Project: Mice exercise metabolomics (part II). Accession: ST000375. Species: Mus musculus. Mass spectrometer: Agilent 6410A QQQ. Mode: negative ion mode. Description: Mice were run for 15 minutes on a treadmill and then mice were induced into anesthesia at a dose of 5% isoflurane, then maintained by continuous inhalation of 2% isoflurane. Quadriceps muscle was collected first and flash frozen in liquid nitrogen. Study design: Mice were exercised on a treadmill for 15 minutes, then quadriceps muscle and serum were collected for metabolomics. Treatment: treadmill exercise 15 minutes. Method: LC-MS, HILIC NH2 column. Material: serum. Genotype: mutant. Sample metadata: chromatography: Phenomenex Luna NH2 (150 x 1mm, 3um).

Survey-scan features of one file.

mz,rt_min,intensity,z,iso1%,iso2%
128.038,8.95,6.7e3,-,-,-
711.476,8.99,5.1e3,-,-,-
261.135,9.04,8.2e3,-,-,-
181.967,9.04,4.6e3,-,-,-
203.021,9.04,4.5e3,-,-,-
711.979,9.05,4.0e3,-,-,-
725.492,9.07,9.8e3,2,67,-
712.484,9.22,4.2e3,-,-,-
249.035,9.25,6.7e3,-,-,-
248.974,9.37,5.9e3,-,-,-
524.299,9.44,4.3e3,1,29,-
980.017,9.45,6.1e4,1,23,5
966.000,9.45,6.8e3,1,32,8
249.038,9.49,1.0e4,-,-,-
261.057,9.50,6.3e3,-,-,-
568.268,9.52,8.8e3,-,-,-
247.041,9.54,2.4e4,1,13,-
980.017,9.62,4.2e4,1,21,-
955.972,9.62,1.9e4,1,25,-
155.065,9.62,5.6e3,-,-,-
966.001,9.62,4.0e3,1,44,-
805.986,9.62,4.0e3,-,-,-
208.935,9.64,4.5e3,-,-,-
154.062,9.69,6.1e4,-,-,-
131.047,9.72,2.1e4,1,6,-
202.053,9.72,8.5e3,-,-,-
113.036,9.72,4.2e3,-,-,-
309.082,9.74,4.7e3,1,25,-
270.976,9.75,7.1e3,1,22,10
298.991,9.77,6.4e3,1,23,12
298.989,9.79,6.2e3,1,23,13
288.987,9.79,5.2e3,1,17,14
221.013,9.80,3.3e4,1,12,7
114.024,9.82,6.0e3,-,-,-
115.022,9.85,2.1e4,-,-,-
187.043,9.90,5.0e5,1,7,2
186.046,9.90,1.1e5,-,-,-
214.049,9.90,4.4e3,-,-,-
148.990,9.92,4.1e3,-,-,-
293.034,9.95,2.2e4,1,16,8
146.983,9.95,4.2e3,-,-,-
1010.027,10.02,2.3e4,1,24,6
201.039,10.02,2.1e4,-,-,-
957.970,10.02,6.6e3,-,-,-
313.048,10.04,4.2e3,1,16,37
89.025,10.05,5.5e3,-,-,-
386.112,10.05,5.0e3,-,-,-
351.129,10.07,1.4e4,1,18,3
517.193,10.07,1.3e4,1,26,12
479.238,10.10,1.7e5,1,23,4
168.078,10.10,2.5e4,-,-,-
195.126,10.10,1.6e4,1,12,-
239.116,10.12,9.4e5,1,12,1
501.220,10.12,1.6e5,1,24,5
763.323,10.14,3.5e4,1,39,10
166.099,10.14,1.4e4,1,11,-
1025.428,10.14,1.0e4,1,49,17
779.297,10.14,5.8e3,-,-,-
821.282,10.19,5.3e3,-,-,-
321.118,10.20,6.7e3,-,-,-
261.097,10.20,6.5e3,-,-,-
232.071,10.22,4.3e3,1,14,-
559.178,10.24,1.6e4,1,25,37
297.074,10.25,5.3e4,1,12,32
617.136,10.25,4.5e3,1,25,-
189.043,10.25,3.6e3,-,-,-
357.030,10.30,6.1e3,-,-,-
355.033,10.32,9.5e3,-,-,-
218.105,10.37,5.6e4,1,11,2
254.081,10.39,4.6e3,-,-,-
128.036,10.50,1.2e4,-,-,-
146.047,10.75,6.6e3,1,13,-
247.042,10.82,6.2e3,-,-,-
59.015,10.87,6.2e3,-,-,-
175.045,10.90,8.3e3,-,-,-
141.018,10.92,2.1e4,1,7,-
255.234,10.92,5.5e3,-,-,-
343.015,11.04,9.0e3,-,-,-
285.057,11.07,2.0e4,-,-,-
305.041,11.07,7.7e3,1,14,35
307.103,11.09,1.2e4,1,15,-
589.106,11.09,7.2e3,1,27,72
837.194,11.09,3.6e3,1,38,72
225.101,11.10,5.9e5,1,11,1
473.189,11.10,8.1e4,1,23,4
451.206,11.10,1.9e4,1,26,5
154.063,11.10,1.7e4,-,-,-
181.111,11.10,1.6e4,1,11,-
721.277,11.10,1.5e4,1,38,9
779.235,11.10,7.9e3,1,34,39
969.364,11.10,3.7e3,1,52,21
283.059,11.12,5.8e4,1,12,-
247.082,11.12,2.6e4,1,12,-
531.147,11.12,2.2e4,1,24,37
341.017,11.19,1.1e4,-,-,-
398.976,11.20,3.7e3,-,-,-
173.105,11.29,3.8e3,-,-,-
239.115,11.42,5.1e3,-,-,-
255.232,11.42,4.6e3,-,-,-
247.043,11.47,6.7e3,-,-,-
